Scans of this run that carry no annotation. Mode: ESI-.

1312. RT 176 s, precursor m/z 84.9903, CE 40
mass/charge: 57.9927,63.9119,70.0518
Abund: 100,15,15

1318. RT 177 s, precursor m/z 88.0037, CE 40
mass/charge: 51.6472,52.2178,53.2345,60.9924,63.7467
Abund: 4,4,4,100,5

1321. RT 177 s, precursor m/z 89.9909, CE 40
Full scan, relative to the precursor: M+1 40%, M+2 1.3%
mass/charge: 60.9924,61.9958,89.9911
Abund: 100,4,6

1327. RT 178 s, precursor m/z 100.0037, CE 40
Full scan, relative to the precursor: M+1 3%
mass/charge: 72.9925,100.0037
Abund: 100,13

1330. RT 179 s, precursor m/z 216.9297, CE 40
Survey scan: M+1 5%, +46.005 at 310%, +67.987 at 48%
mass/charge: 61.5110,88.9875,90.9711,104.2861,105.5589,144.9456
Abund: 6,25,67,6,6,100

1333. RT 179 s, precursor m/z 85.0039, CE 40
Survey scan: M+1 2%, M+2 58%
mass/charge: 57.9928,85.0039
Abund: 8,100

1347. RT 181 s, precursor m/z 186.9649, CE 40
mass/charge: 60.9924,64.9605,78.9582,88.9877,132.9181
Abund: 21,3,3,100,5

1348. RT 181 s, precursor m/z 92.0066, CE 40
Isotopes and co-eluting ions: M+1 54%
mass/charge: 60.9924,62.9968,65.0138,72.9928
Abund: 48,90,100,36

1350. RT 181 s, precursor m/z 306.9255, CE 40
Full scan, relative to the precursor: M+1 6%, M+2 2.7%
mass/charge: 90.9711,144.9456,216.9307
Abund: 32,100,14

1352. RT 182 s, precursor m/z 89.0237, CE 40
mass/charge: 60.9924
Abund: 100

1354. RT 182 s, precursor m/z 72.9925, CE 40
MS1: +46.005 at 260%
mass/charge: 57.4116,71.3626,72.9926
Abund: 2,2,100

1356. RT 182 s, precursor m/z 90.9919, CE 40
mass/charge: 60.9924,61.9959,62.9968,72.9928,90.9920
Abund: 100,50,77,14,83

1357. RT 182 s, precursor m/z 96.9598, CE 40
mass/charge: 78.9585,79.9570,96.9599
Abund: 100,3,61

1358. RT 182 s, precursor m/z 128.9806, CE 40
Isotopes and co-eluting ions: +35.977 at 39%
mass/charge: 55.2621,60.3490,60.9926,62.7261,88.9878,110.9700
Abund: 8,8,19,8,100,57

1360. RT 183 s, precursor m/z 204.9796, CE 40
mass/charge: 60.9925,61.0098,62.0572,87.0084,88.9878,95.0635,114.9846,131.9992,132.9952,136.9317
Abund: 23,27,6,8,100,6,12,7,34,6

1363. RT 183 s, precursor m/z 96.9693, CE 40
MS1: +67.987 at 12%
mass/charge: 78.9585,79.9568,96.9692
Abund: 100,3,16

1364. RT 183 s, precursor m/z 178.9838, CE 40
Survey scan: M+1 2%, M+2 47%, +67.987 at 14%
mass/charge: 59.0133,60.9925,71.0135,88.9878,90.9781,90.9978,96.9885,134.9679,134.9882
Abund: 7,26,6,100,2,8,5,15,5

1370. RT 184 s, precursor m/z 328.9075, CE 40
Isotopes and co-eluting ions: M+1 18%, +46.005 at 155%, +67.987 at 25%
mass/charge: 74.0515,83.9005,144.9449,150.1000,215.0479,238.9124,272.2471
Abund: 62,55,100,59,55,74,62

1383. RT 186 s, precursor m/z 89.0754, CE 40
mass/charge: 60.9924
Abund: 100

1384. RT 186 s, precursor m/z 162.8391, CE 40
mass/charge: 72.9925,100.9877,118.9929,125.0530,162.8394
Abund: 12,11,42,9,100

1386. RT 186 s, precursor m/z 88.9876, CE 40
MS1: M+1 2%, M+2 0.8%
mass/charge: 60.9924,88.9876
Abund: 100,65

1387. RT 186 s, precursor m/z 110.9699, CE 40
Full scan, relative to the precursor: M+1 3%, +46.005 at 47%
mass/charge: 56.0245,57.7239,59.4529,65.9980,66.1630,88.3188,92.0870
Abund: 92,96,82,100,83,93,100

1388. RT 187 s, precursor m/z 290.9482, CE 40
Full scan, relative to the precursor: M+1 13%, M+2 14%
mass/charge: 55.9440,74.9932,75.9577,128.9684,144.9465,165.9585,219.9206
Abund: 8,21,9,100,9,9,8

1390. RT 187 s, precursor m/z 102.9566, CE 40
mass/charge: 57.0340,59.0133,73.0291,74.9618,80.1034,94.8652
Abund: 8,100,6,5,4,3

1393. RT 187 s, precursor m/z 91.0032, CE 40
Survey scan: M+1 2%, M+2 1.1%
mass/charge: 60.9925,61.9958,62.9967,72.9928
Abund: 55,18,100,12

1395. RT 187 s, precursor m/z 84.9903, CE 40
mass/charge: 57.9928,72.9645
Abund: 100,13

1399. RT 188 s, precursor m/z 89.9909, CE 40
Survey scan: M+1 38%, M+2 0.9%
mass/charge: 60.9924,61.9958,89.9911
Abund: 100,4,4

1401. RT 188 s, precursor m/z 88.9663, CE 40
mass/charge: 60.9924
Abund: 100

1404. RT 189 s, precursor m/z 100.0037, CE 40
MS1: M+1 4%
mass/charge: 72.9925,100.0037
Abund: 100,13

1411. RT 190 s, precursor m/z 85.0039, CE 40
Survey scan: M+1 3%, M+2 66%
mass/charge: 57.9927,85.0039
Abund: 4,100

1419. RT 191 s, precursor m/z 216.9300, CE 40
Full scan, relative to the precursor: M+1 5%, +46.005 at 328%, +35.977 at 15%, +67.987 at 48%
mass/charge: 71.9777,72.9924,88.9876,90.9712,144.9456,202.8341
Abund: 5,5,5,55,100,5

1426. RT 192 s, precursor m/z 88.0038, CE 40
mass/charge: 58.0768,60.9925,72.1198
Abund: 4,100,4

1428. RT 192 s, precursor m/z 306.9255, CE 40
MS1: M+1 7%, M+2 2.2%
mass/charge: 90.9711,144.9456,216.9305
Abund: 33,100,15

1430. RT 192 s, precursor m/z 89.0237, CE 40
mass/charge: 60.9925
Abund: 100

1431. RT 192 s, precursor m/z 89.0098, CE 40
mass/charge: 60.9924
Abund: 100

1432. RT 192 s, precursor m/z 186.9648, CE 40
mass/charge: 60.9926,88.9877,132.9181,132.9378
Abund: 21,100,7,4

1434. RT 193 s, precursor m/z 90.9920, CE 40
mass/charge: 60.9926,61.9959,62.9967,70.8982,72.9926,90.9921
Abund: 89,56,100,10,24,70

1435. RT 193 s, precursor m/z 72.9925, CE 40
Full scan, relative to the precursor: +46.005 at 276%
mass/charge: 59.3958,59.9543,66.8516,71.0560,72.9927
Abund: 2,2,2,2,100

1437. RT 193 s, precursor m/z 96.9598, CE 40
mass/charge: 78.9585,79.9568,96.9599
Abund: 100,2,59

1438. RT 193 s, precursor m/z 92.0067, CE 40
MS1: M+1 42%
mass/charge: 60.9926,62.9967,65.0140,72.9928
Abund: 34,66,100,32

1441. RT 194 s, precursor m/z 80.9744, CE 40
mass/charge: 55.9557,67.8379,73.1202,79.4563,80.9752
Abund: 93,92,100,92,100

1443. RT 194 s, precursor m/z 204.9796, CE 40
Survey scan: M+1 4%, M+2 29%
mass/charge: 60.9926,61.0096,74.0532,88.9876,111.1313,114.9846,116.9776,125.8734,132.9950
Abund: 8,23,4,100,5,5,5,7,17

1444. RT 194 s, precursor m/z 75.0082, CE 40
mass/charge: 53.7452,71.0637,72.9925,75.0082
Abund: 2,2,5,100

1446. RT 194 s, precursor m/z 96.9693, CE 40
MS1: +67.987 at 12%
mass/charge: 78.9585,79.9568,96.9693
Abund: 100,3,16

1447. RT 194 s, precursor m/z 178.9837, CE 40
mass/charge: 59.0132,60.9925,71.0133,88.9877,90.9778,90.9980,96.9889,122.9597,134.9685,134.9883,150.9546
Abund: 8,32,3,100,2,8,2,3,16,6,2

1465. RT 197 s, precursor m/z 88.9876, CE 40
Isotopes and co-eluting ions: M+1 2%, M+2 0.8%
mass/charge: 60.9925,88.9876
Abund: 100,64

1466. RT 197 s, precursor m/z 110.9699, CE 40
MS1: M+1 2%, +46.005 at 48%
mass/charge: 61.1148,64.8586,75.4601,110.9705
Abund: 50,60,49,100

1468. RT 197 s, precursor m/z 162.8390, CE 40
mass/charge: 59.0131,61.0279,73.0286,118.9925,162.8388
Abund: 7,7,7,75,100

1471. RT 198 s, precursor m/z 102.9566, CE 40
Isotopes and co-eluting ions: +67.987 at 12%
mass/charge: 57.0338,59.0131,92.0877
Abund: 6,100,6

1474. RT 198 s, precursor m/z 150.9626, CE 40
mass/charge: 74.9753,96.9887,106.9733,106.9856,150.9620
Abund: 6,100,38,7,64

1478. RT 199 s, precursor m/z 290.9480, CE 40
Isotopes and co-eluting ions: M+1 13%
mass/charge: 73.5445,74.9933,79.6879,81.1516,128.9683,227.4552,277.6979
Abund: 13,28,13,12,100,17,14

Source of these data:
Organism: Canis lupus familiaris
Instrument: Thermo Q Exactive Orbitrap
Sample: material: serum; chromatography: Reversed phase; ACE Excel 2 C18-PFP (100 x 2.1mm, 2um)
Data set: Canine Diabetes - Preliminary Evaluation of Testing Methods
